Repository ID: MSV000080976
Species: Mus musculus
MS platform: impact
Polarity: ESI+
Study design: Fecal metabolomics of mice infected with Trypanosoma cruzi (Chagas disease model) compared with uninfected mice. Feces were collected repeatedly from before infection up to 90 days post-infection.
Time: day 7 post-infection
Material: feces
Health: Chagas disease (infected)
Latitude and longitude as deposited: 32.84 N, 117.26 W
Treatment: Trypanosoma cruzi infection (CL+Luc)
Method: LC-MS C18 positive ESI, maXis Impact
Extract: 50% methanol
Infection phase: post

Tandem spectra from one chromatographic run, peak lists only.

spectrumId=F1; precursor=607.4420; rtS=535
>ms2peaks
117.0953;94, 133.0896;40, 175.1353;70, 233.1750;37, 313.2018;39,
371.2381;37, 389.2503;100, 393.2128;51, 447.2918;89, 505.3401;75,
563.3752;45, 567.3339;43, 605.3865;63, 605.7253;48

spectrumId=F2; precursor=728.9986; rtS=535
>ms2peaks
99.0855;32, 108.0901;34, 115.0796;30, 117.0951;100, 157.1082;44,
157.1239;42, 175.1360;72, 233.1774;35, 389.2551;44, 447.2601;31,
447.2917;47, 505.3347;48, 563.3718;31, 727.4734;61

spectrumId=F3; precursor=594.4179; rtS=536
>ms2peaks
99.0857;39, 117.0950;100, 133.0906;51, 175.1357;83, 233.1783;54,
313.2014;44, 349.1825;47, 371.2400;40, 389.2511;95, 447.2925;94,
505.3313;95, 523.3104;43, 563.3717;51, 581.3491;57

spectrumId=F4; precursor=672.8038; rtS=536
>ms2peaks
99.0846;7, 115.0796;8, 117.0949;19, 133.0891;17, 144.0815;7,
157.1257;9, 175.1359;14, 233.1779;7, 447.2920;8, 669.4456;20,
669.9530;17, 670.1053;7, 670.4579;100, 670.9586;78

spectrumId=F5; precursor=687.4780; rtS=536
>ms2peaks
89.0639;35, 99.0855;29, 115.0795;38, 117.0953;100, 133.0904;56,
157.1257;34, 175.1371;77, 177.1155;36, 313.2003;31, 389.2517;49,
447.2956;47, 629.4212;45, 629.7523;39, 630.0959;42

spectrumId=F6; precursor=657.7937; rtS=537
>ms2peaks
87.0480;34, 99.0846;41, 115.0795;38, 117.0945;96, 133.0900;82,
144.0825;40, 157.1252;53, 175.1365;100, 177.1156;49, 233.1789;41,
389.2477;33, 447.2936;34, 654.7604;30, 655.4323;35

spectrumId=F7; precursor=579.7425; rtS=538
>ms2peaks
117.0956;86, 175.1362;77, 177.1168;30, 299.1449;31, 305.1630;27,
313.2013;30, 331.2098;35, 363.1971;32, 371.2438;40, 389.2536;100,
447.2941;82, 505.3348;61, 537.3276;36, 563.3775;50

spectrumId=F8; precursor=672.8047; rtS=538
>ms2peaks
115.0779;11, 117.0958;20, 133.0896;22, 157.1265;12, 175.1364;17,
177.1157;11, 233.1785;11, 389.2507;14, 447.2935;16, 505.3322;11,
669.4452;18, 669.9470;13, 670.4572;100, 670.9582;72

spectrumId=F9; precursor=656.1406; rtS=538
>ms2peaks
89.0649;36, 99.0848;51, 115.0804;41, 117.0944;100, 133.0901;84,
144.0823;28, 157.1258;31, 175.1360;96, 177.1148;38, 233.1772;40,
389.2536;47, 447.2949;48, 505.3320;40, 621.4143;33

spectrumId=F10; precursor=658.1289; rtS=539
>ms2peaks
87.0485;35, 89.0644;47, 99.0846;39, 115.0786;29, 117.0947;100,
133.0895;67, 144.0789;29, 157.1252;32, 175.1354;60, 177.1160;39,
233.1774;37, 389.2481;39, 447.2931;49, 505.3348;47

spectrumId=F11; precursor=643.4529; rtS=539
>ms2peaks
89.0650;50, 99.0848;67, 103.0431;35, 115.0794;49, 117.0947;100,
133.0889;78, 157.1273;42, 175.1362;69, 177.1149;46, 389.2531;46,
447.2951;34, 505.3352;49, 640.0862;37, 640.4127;39

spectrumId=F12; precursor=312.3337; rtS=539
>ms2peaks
88.0808;82, 121.0318;100, 126.0599;28, 167.0400;26, 184.8943;27,
310.3103;30
